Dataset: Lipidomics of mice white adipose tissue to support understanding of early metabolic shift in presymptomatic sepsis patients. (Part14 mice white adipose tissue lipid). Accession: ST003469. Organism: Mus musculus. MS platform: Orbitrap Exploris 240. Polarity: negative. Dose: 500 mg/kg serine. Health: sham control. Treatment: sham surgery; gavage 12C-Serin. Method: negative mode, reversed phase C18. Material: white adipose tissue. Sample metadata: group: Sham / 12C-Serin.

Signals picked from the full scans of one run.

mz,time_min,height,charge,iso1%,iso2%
1079.188,13.12,1.4e6,1,101,89
1029.193,13.12,1.0e6,1,89,59
1002.172,13.12,8.1e5,-,-,-
1139.154,13.13,8.1e5,1,93,92
1001.171,13.13,7.5e5,-,-,-
752.340,13.16,2.0e6,1,48,98
756.336,13.16,7.3e5,1,34,17
681.512,13.17,1.7e6,1,44,12
1117.207,13.17,1.1e6,1,64,-
762.369,13.17,9.4e5,1,48,65
1116.208,13.17,8.7e5,-,-,-
593.122,13.18,1.3e6,-,-,-
594.123,13.18,8.3e5,-,-,-
1190.158,13.20,5.5e6,1,63,53
1188.159,13.20,4.2e6,1,107,-
1198.188,13.20,2.6e6,1,107,98
202.079,13.21,6.3e6,-,-,-
1180.127,13.21,4.5e6,1,81,74
1178.124,13.21,3.1e6,1,112,-
1117.271,13.21,3.0e6,1,85,58
1116.267,13.21,2.5e6,-,-,-
1216.103,13.21,1.0e6,1,66,54
1099.271,13.22,6.7e7,1,104,99
239.060,13.22,2.2e7,-,-,-
223.028,13.22,1.8e7,-,-,-
313.078,13.22,7.6e6,1,22,16
1091.241,13.22,6.2e6,1,79,55
1089.242,13.22,5.0e6,1,103,-
1169.239,13.22,4.1e6,1,96,95
387.097,13.22,3.4e6,1,33,19
240.059,13.22,2.6e6,1,15,11
224.027,13.22,2.5e6,-,-,-
225.025,13.22,2.3e6,-,-,-
203.087,13.22,2.3e6,-,-,-
241.056,13.22,1.8e6,-,-,-
297.047,13.22,1.4e6,-,-,-
1126.268,13.22,9.5e5,1,66,43
1167.259,13.23,1.8e6,1,109,-
1115.211,13.23,1.6e6,1,67,-
965.195,13.24,1.8e7,1,94,88
875.144,13.24,6.9e6,1,82,68
1025.161,13.24,6.0e6,1,103,93
1071.167,13.24,2.9e6,1,106,84
893.155,13.24,1.5e6,1,64,-
803.105,13.24,1.4e6,1,55,58
1079.188,13.24,1.4e6,-,-,-
1201.194,13.24,1.3e6,1,67,31
203.082,13.24,8.1e5,-,-,-
744.554,13.25,1.4e6,1,39,-
1085.218,13.26,1.2e6,1,83,95
235.926,13.26,8.2e5,-,-,-
707.528,13.27,1.4e6,1,55,11
1011.200,13.28,3.2e6,1,95,92
1087.128,13.28,1.6e6,1,56,35
1086.129,13.28,1.5e6,-,-,-
1085.128,13.28,1.3e6,-,-,-
895.154,13.28,8.5e5,1,52,-
788.385,13.28,7.3e5,1,46,64
242.943,13.28,7.1e5,-,-,-
778.356,13.30,1.1e6,1,47,106
1080.188,13.33,1.4e6,1,87,53
1003.169,13.33,9.9e5,1,67,45
1001.171,13.33,8.0e5,1,91,-
1088.157,13.41,7.4e5,1,108,96
609.557,13.41,7.3e5,1,40,-
1025.162,13.43,1.1e7,1,93,97
1014.199,13.43,1.9e6,-,-,-
1116.211,13.43,1.8e6,-,-,-
1119.208,13.43,7.6e5,1,56,-
1139.154,13.44,1.8e6,1,98,102
1162.053,13.44,1.1e6,1,90,49
1063.137,13.44,9.7e5,1,64,44
1160.055,13.44,8.3e5,1,102,-
1062.138,13.44,8.0e5,-,-,-
1061.138,13.44,7.5e5,-,-,-
951.233,13.46,2.1e6,1,89,79
1011.200,13.48,3.4e6,1,95,91
1015.198,13.48,1.0e6,-,-,-
1003.170,13.51,3.0e6,1,70,42
1153.187,13.51,7.1e5,1,66,47
965.195,13.52,1.5e7,1,91,89
875.145,13.52,5.4e6,1,82,74
1079.187,13.52,4.0e6,1,102,97
1102.087,13.52,3.4e6,1,70,47
1100.089,13.52,2.7e6,1,107,-
1001.171,13.52,2.6e6,1,90,-
1092.058,13.52,2.1e6,1,82,69
1028.192,13.52,2.0e6,1,88,89
1090.060,13.52,1.6e6,1,92,-
1111.118,13.52,1.0e6,1,109,-
893.156,13.52,7.1e5,-,-,-
1040.122,13.56,1.0e6,1,77,84
1032.091,13.56,8.1e5,1,82,61
951.233,13.57,1.2e7,1,85,80
1019.221,13.57,3.2e6,1,88,79
941.205,13.57,2.1e6,1,85,103
815.178,13.57,1.1e6,1,76,69
905.228,13.57,9.5e5,1,89,81
1120.143,13.59,2.4e6,1,78,60
1118.144,13.59,1.6e6,1,98,-
1110.116,13.59,1.4e6,1,78,-
1129.175,13.59,1.0e6,1,99,65
1109.249,13.59,9.2e5,1,107,91
1128.175,13.59,8.5e5,-,-,-
1108.117,13.59,7.1e5,1,78,-
1113.114,13.59,6.9e5,1,69,-
803.105,13.60,1.1e6,1,66,64
894.155,13.60,7.6e5,1,76,43
965.195,13.61,1.5e7,1,92,84
875.145,13.61,5.2e6,1,85,80
971.190,13.61,8.1e5,-,-,-
893.156,13.61,7.5e5,-,-,-
1012.201,13.62,4.0e6,1,94,57
1011.200,13.62,3.7e6,-,-,-
1254.147,13.62,3.4e6,1,78,75
1173.290,13.63,5.9e7,1,112,-
223.028,13.63,1.9e7,-,-,-
239.060,13.63,1.9e7,-,-,-
313.078,13.63,1.1e7,1,20,13
1165.260,13.63,6.9e6,1,75,54
1163.262,13.63,5.3e6,1,98,-
202.079,13.63,3.0e6,1,12,-
224.027,13.63,2.8e6,-,-,-
1190.280,13.63,2.7e6,1,116,109
240.059,13.63,2.4e6,-,-,-
297.047,13.63,2.1e6,1,15,19
1252.150,13.63,2.0e6,1,116,-
241.056,13.63,1.9e6,-,-,-
225.025,13.63,1.6e6,-,-,-
387.097,13.63,1.5e6,1,30,16
203.087,13.63,1.2e6,-,-,-
1199.286,13.63,1.2e6,1,106,80
1086.128,13.63,7.5e5,1,109,69
1243.260,13.64,3.4e6,1,105,89
1242.278,13.64,1.9e6,-,-,-
1241.276,13.64,1.5e6,-,-,-
1177.179,13.64,1.4e6,1,75,40
925.663,13.64,7.2e5,-,-,-
857.675,13.65,2.9e6,1,56,14
1262.179,13.65,2.4e6,1,110,-
1272.208,13.65,1.2e6,1,117,-
1175.182,13.65,1.1e6,1,112,-
1264.177,13.66,3.6e6,1,70,56
815.178,13.66,3.1e6,1,81,63
743.139,13.66,1.9e6,-,-,-
744.139,13.66,1.5e6,1,72,34
1115.211,13.68,4.2e6,1,110,-
1025.161,13.68,2.7e6,1,100,96
831.659,13.68,2.2e6,1,51,15
1229.205,13.68,9.7e5,1,113,106
1161.231,13.71,7.6e5,1,72,-
683.528,13.75,8.1e5,1,39,10
754.356,13.75,7.7e5,1,43,92
815.178,13.80,7.1e6,1,77,68
593.122,13.80,4.3e6,1,56,41
1019.221,13.80,2.8e6,1,88,85
1025.160,13.80,2.1e6,1,100,103
941.205,13.80,1.6e6,1,87,107
743.139,13.80,1.5e6,1,74,62
639.128,13.80,1.4e6,1,64,45
968.225,13.80,1.1e6,1,89,80
905.228,13.81,4.0e6,1,86,78
1217.134,13.81,1.2e6,1,102,-
780.372,13.82,8.5e5,1,43,92
965.195,13.87,2.1e6,-,-,-
968.192,13.87,1.1e6,1,53,-
1169.237,13.87,7.6e5,-,-,-
875.145,13.87,7.6e5,1,74,65
1328.166,13.94,3.4e6,1,86,68
1339.195,13.94,2.6e6,1,70,40
690.604,13.94,2.0e6,1,46,10
1336.197,13.94,1.6e6,-,-,-
1332.161,13.94,9.6e5,-,-,-
1247.308,13.96,4.0e7,1,121,-
223.028,13.96,1.1e7,-,-,-
313.078,13.96,8.0e6,1,20,12
239.060,13.96,7.8e6,-,-,-
743.139,13.96,5.8e6,1,73,50
1239.279,13.96,5.4e6,1,85,70
965.194,13.96,4.4e6,1,96,88
1055.244,13.96,4.2e6,1,105,103
1237.280,13.96,4.0e6,1,101,-
202.079,13.96,3.5e6,1,13,-
1025.162,13.96,3.2e6,1,94,104
1317.282,13.96,2.7e6,1,98,96
1264.298,13.96,2.5e6,1,108,110
1337.197,13.96,2.3e6,1,127,-
1326.169,13.96,1.8e6,1,110,-
297.047,13.96,1.6e6,1,19,10
224.027,13.96,1.4e6,1,10,-
1315.294,13.96,1.3e6,1,108,-
387.097,13.96,1.3e6,1,21,-
203.087,13.96,1.3e6,-,-,-
240.059,13.96,1.1e6,-,-,-
225.025,13.96,1.0e6,-,-,-
1346.226,13.96,9.5e5,1,121,-
875.145,13.96,8.9e5,1,80,73
1273.305,13.96,7.2e5,1,96,101
241.056,13.96,6.9e5,-,-,-
1115.211,13.97,6.4e6,1,104,98
1331.163,13.97,1.6e6,-,-,-
567.088,13.97,1.0e6,1,55,42
664.588,13.97,7.7e5,1,63,-
1153.187,13.97,6.8e5,1,64,35
845.675,13.98,1.4e6,1,51,16
1194.162,14.00,1.5e6,1,81,60
1192.163,14.00,9.7e5,1,105,-
1203.185,14.00,7.8e5,1,115,94
1055.245,14.06,2.8e6,1,103,101
1169.237,14.06,1.4e6,1,96,102
1085.128,14.06,1.2e6,1,89,96
1157.165,14.06,1.1e6,1,91,78
1146.133,14.06,9.9e5,1,64,50
461.116,14.06,9.1e5,1,45,28
1154.162,14.06,9.0e5,1,105,88
1091.222,14.06,8.2e5,1,92,-
1093.220,14.07,1.1e6,1,65,53
1118.210,14.13,1.2e6,1,65,29
1025.162,14.15,1.7e6,1,99,97
1150.137,14.16,6.9e5,1,60,49
1086.129,14.18,8.9e5,1,95,61
1085.128,14.18,8.0e5,-,-,-
1205.261,14.19,7.8e5,1,102,-
1405.184,14.21,1.3e6,1,72,-
1411.217,14.22,1.9e6,-,-,-
1414.216,14.22,1.5e6,1,66,33
1400.185,14.22,1.4e6,1,114,-
1321.328,14.23,2.5e7,1,126,-
223.028,14.23,8.4e6,-,-,-
239.060,14.23,4.4e6,-,-,-
313.078,14.23,4.0e6,1,21,15
1313.298,14.23,3.7e6,1,91,69
1311.299,14.23,2.5e6,1,113,-
202.079,14.23,1.8e6,1,9,-
1338.318,14.23,1.8e6,1,122,-
1389.314,14.23,1.1e6,1,131,-
297.047,14.23,1.1e6,-,-,-
224.027,14.23,1.0e6,1,11,-
225.025,14.23,8.4e5,-,-,-
387.097,14.23,7.9e5,1,39,31
743.139,14.23,6.9e5,-,-,-
1402.185,14.24,2.4e6,1,93,88
1391.303,14.24,2.4e6,1,95,94
678.604,14.24,8.2e5,1,43,-
1420.245,14.24,7.4e5,1,126,-
1412.216,14.25,2.4e6,1,87,-
1410.216,14.25,1.7e6,-,-,-
859.690,14.27,1.1e6,1,57,-
1159.166,14.30,7.6e5,-,-,-
1247.219,14.30,7.2e5,1,119,-
685.543,14.30,6.9e5,1,41,11
1268.178,14.33,1.4e6,1,85,70
1278.209,14.33,9.0e5,1,69,54
1276.212,14.33,7.2e5,1,95,-
1266.177,14.34,8.8e5,1,103,-
692.620,14.41,1.6e6,1,50,12
666.604,14.44,7.0e5,1,52,11
1477.205,14.46,1.8e6,-,-,-
1487.234,14.46,1.4e6,1,87,51
1479.203,14.46,1.2e6,-,-,-
1484.235,14.46,1.1e6,1,110,-
1474.206,14.46,1.0e6,-,-,-
1395.347,14.47,1.6e7,1,132,-
223.028,14.47,7.7e6,-,-,-
239.060,14.47,3.6e6,-,-,-
1387.317,14.47,3.1e6,1,88,68
313.078,14.47,1.9e6,1,23,15
1385.318,14.47,1.8e6,1,119,-
1465.324,14.47,1.8e6,1,107,92
1412.336,14.47,1.4e6,1,131,-
202.079,14.47,1.3e6,1,10,-
224.027,14.47,1.0e6,1,8,-
1463.332,14.47,1.0e6,1,110,-
1248.219,14.47,8.9e5,-,-,-
225.025,14.47,8.2e5,-,-,-
297.047,14.47,7.8e5,1,17,-
1218.135,14.47,7.3e5,1,108,-
1476.205,14.50,2.0e6,-,-,-
1478.203,14.50,1.6e6,-,-,-
1486.234,14.50,1.6e6,-,-,-
1475.208,14.50,1.2e6,-,-,-
1480.200,14.50,7.9e5,1,58,-
692.619,14.51,7.3e5,1,45,-
1342.199,14.62,1.5e6,1,92,75
1340.197,14.62,8.4e5,1,128,-
1469.367,14.70,9.3e6,1,136,-
223.028,14.70,5.0e6,-,-,-
239.060,14.70,2.2e6,-,-,-
1460.338,14.70,1.6e6,1,136,-
313.078,14.70,1.2e6,1,24,12
1459.337,14.70,1.1e6,-,-,-
1486.354,14.70,8.5e5,1,120,-
202.079,14.70,7.6e5,-,-,-
1416.221,14.86,1.1e6,1,91,75
1157.167,14.89,7.1e5,1,109,-
223.028,14.91,2.6e6,-,-,-
223.028,15.10,1.7e6,-,-,-
223.028,15.28,1.2e6,-,-,-
235.926,21.01,1.1e6,-,-,-
248.960,21.03,1.8e6,-,-,-
316.948,21.03,1.8e6,1,6,3
452.922,21.03,1.3e6,1,9,-
384.935,21.03,1.2e6,1,8,-
588.897,21.03,1.2e6,1,9,4
362.940,21.03,1.2e6,1,17,13
520.910,21.03,1.2e6,1,10,-
294.953,21.03,8.4e5,-,-,-
226.966,21.04,8.9e5,1,16,-
378.918,21.04,7.3e5,-,-,-
249.978,21.13,1.3e6,1,7,-
249.978,21.41,3.5e6,1,7,-
235.926,21.41,3.3e6,-,-,-
225.897,21.41,1.4e6,1,3,38
239.949,21.41,1.3e6,-,-,-
205.988,21.41,7.7e5,-,-,-
